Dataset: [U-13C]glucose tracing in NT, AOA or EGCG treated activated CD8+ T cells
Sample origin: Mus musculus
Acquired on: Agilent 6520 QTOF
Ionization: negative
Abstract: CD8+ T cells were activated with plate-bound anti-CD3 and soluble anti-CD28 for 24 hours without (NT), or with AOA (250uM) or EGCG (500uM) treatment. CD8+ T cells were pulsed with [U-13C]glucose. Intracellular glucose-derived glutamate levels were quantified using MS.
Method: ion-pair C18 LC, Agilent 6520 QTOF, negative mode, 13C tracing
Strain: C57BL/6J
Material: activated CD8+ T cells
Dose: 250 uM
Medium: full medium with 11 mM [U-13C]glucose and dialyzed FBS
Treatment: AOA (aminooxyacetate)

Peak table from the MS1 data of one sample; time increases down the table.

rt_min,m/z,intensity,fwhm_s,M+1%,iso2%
8.57,323.942,1.6e3,6,-,-
8.57,388.938,3.5e3,6,-,-
8.57,387.940,3.2e3,6,-,-
8.57,210.951,2.7e3,11,-,-
8.57,500.920,2.2e3,5,-,-
8.57,502.918,1.9e3,4,-,-
8.58,263.930,1.6e3,6,-,-
8.58,389.939,1.5e3,6,-,-
8.58,294.952,1.5e3,11,-,-
8.58,150.946,1.9e3,9,-,-
8.58,276.955,1.3e3,4,-,-
8.58,278.927,2.0e3,2,-,-
8.59,159.087,1.4e3,5,-,-
8.59,408.932,1.5e3,7,-,-
8.60,164.945,1.6e3,6,-,-
8.61,208.961,2.3e3,11,-,-
8.61,294.881,1.7e3,6,-,-
8.62,172.867,2.3e3,13,-,-
8.62,275.960,1.3e3,3,-,-
8.63,982.990,1.3e3,26,-,-
8.63,238.856,1.9e3,5,-,-
8.63,308.894,1.2e3,6,-,-
8.64,126.881,2.6e3,14,-,-
8.64,128.877,1.8e3,13,-,-
8.65,170.870,3.3e3,13,-,-
8.65,180.973,2.1e3,21,-,-
8.66,164.836,1.7e3,14,-,-
8.67,164.948,1.9e3,5,-,-
8.69,240.855,1.6e3,11,-,-
8.70,238.858,2.5e3,11,-,-
8.71,102.950,2.7e3,19,-,-
8.71,164.952,1.5e3,4,-,-
8.73,196.894,2.1e3,13,-,-
8.73,240.909,3.1e3,15,-,-
8.73,258.915,1.4e3,15,-,-
8.75,336.859,1.7e3,7,-,-
8.76,69.069,1.2e3,9,-,-
8.76,226.974,1.2e3,6,-,-
8.79,134.866,1.1e3,16,-,-
8.80,172.829,1.5e3,5,-,-
8.80,168.837,1.1e3,5,-,-
8.80,619.117,1.6e3,12,-,-
8.82,963.411,2.5e3,3,-,-
8.85,617.111,1.4e3,13,-,-
8.86,553.975,1.3e3,15,-,-
8.86,145.941,1.7e3,3,-,-
8.87,189.930,2.4e3,3,-,-
8.88,552.974,3.6e3,66,-,-
8.92,226.926,2.5e3,9,-,-
8.93,170.870,2.1e3,10,-,-
8.93,172.867,1.5e3,8,-,-
8.93,320.886,3.7e3,11,11,15
8.93,208.917,1.7e3,3,-,-
8.93,564.830,1.3e3,4,-,-
8.94,310.874,2.3e3,8,-,-
8.94,440.868,1.3e3,6,-,-
8.94,164.930,4.2e3,9,-,-
8.94,372.901,3.1e3,8,-,-
8.94,130.966,3.0e3,9,-,-
8.94,450.844,1.8e3,7,-,-
8.94,126.880,1.7e3,8,-,-
8.95,434.872,4.2e3,5,-,-
8.95,502.858,1.9e3,5,-,-
8.95,175.959,1.8e3,9,-,-
8.95,206.972,1.7e3,6,-,-
8.95,248.898,1.6e3,5,-,-
8.95,294.889,1.6e3,8,-,-
8.96,242.943,4.2e3,16,-,-
8.96,310.926,1.3e3,12,-,-
8.96,136.909,1.2e3,10,-,-
8.97,166.924,1.4e3,9,-,-
8.98,175.071,1.2e3,3,-,-
8.98,180.905,1.5e3,8,-,-
8.99,208.918,1.2e3,9,-,-
9.01,294.885,1.4e3,3,-,-
9.04,164.934,2.8e3,7,-,-
9.06,226.926,1.6e3,2,-,-
9.08,248.903,1.2e3,5,-,-
9.10,226.922,1.4e3,2,-,-
9.10,310.870,1.2e3,5,-,-
9.10,653.273,2.4e3,4,-,-
9.10,204.968,1.5e3,13,-,-
9.12,310.927,1.2e3,12,-,-
9.12,576.084,2.6e3,28,-,-
9.12,69.069,1.2e3,4,-,-
9.30,164.943,1.5e3,3,-,-
9.32,69.069,1.2e3,5,-,-
9.36,164.943,1.7e3,3,-,-
9.40,206.973,1.2e3,28,-,-
9.40,204.965,1.6e3,20,-,-
9.43,69.068,1.2e3,8,-,-
9.43,240.909,1.9e3,22,-,-
9.45,204.963,1.6e3,34,-,-
9.47,164.944,1.4e3,2,-,-
9.49,164.939,1.4e3,2,-,-
9.53,102.951,1.4e3,3,-,-
9.54,178.976,1.3e3,8,-,-
9.58,69.069,1.2e3,4,-,-
9.59,320.887,1.2e3,13,-,-
9.62,240.912,1.8e3,3,-,-
9.62,164.942,1.5e3,3,-,-
9.66,242.945,1.7e3,3,-,-
9.66,69.069,1.2e3,1,-,-
9.70,102.952,1.4e3,20,-,-
9.71,164.939,1.7e3,2,-,-
9.72,164.943,1.5e3,8,-,-
9.75,69.069,1.2e3,6,-,-
9.77,563.914,1.5e3,3,-,-
9.77,304.914,1.4e3,14,-,-
9.85,240.910,1.7e3,21,-,-
9.86,102.951,1.4e3,3,-,-
9.86,158.977,1.2e3,54,-,-
9.88,256.954,1.6e3,12,-,-
9.88,304.914,1.5e3,8,-,-
9.91,256.952,1.3e3,2,-,-
9.92,102.952,1.4e3,39,-,-
10.01,204.965,1.3e3,5,-,-
10.05,304.914,1.5e3,12,-,-
10.08,164.942,1.3e3,2,-,-
10.17,240.913,1.4e3,2,-,-
10.22,242.943,2.2e3,22,-,-
10.23,240.913,1.2e3,2,-,-
10.24,69.069,1.1e3,3,-,-
10.40,240.910,1.3e3,11,-,-
10.40,280.940,1.3e3,4,-,-
10.41,204.964,1.4e3,3,-,-
10.43,280.938,1.1e3,12,-,-
10.45,306.939,1.2e3,6,-,-
10.48,274.960,2.3e3,4,-,-
10.49,154.974,4.3e3,86,-,-
10.49,298.943,1.7e3,4,-,-
10.49,324.941,1.5e3,6,-,-
10.49,306.939,1.3e3,3,-,-
10.51,204.963,1.9e3,18,-,-
10.54,240.911,1.5e3,9,-,-
10.60,164.942,1.4e3,8,-,-
10.64,164.946,1.7e3,4,-,-
10.66,240.910,1.8e3,21,-,-
10.69,320.889,1.3e3,7,-,-
10.71,240.856,1.2e3,9,-,-
10.73,564.923,1.1e3,3,45,-
10.74,204.965,1.5e3,10,-,-
10.75,242.943,2.3e3,22,-,-
10.75,345.006,1.2e3,5,-,-
10.78,280.936,1.4e3,10,-,-
10.79,228.960,1.4e3,10,-,-
10.79,320.889,1.3e3,3,-,-
10.80,304.914,1.5e3,23,-,-
10.82,240.907,1.9e3,4,-,-
10.84,164.945,1.6e3,7,-,-
10.85,226.922,1.3e3,6,-,-
10.85,558.900,1.2e3,10,-,-
10.90,196.891,1.2e3,8,-,-
10.91,238.860,1.7e3,20,-,-
10.92,164.946,1.7e3,2,-,-
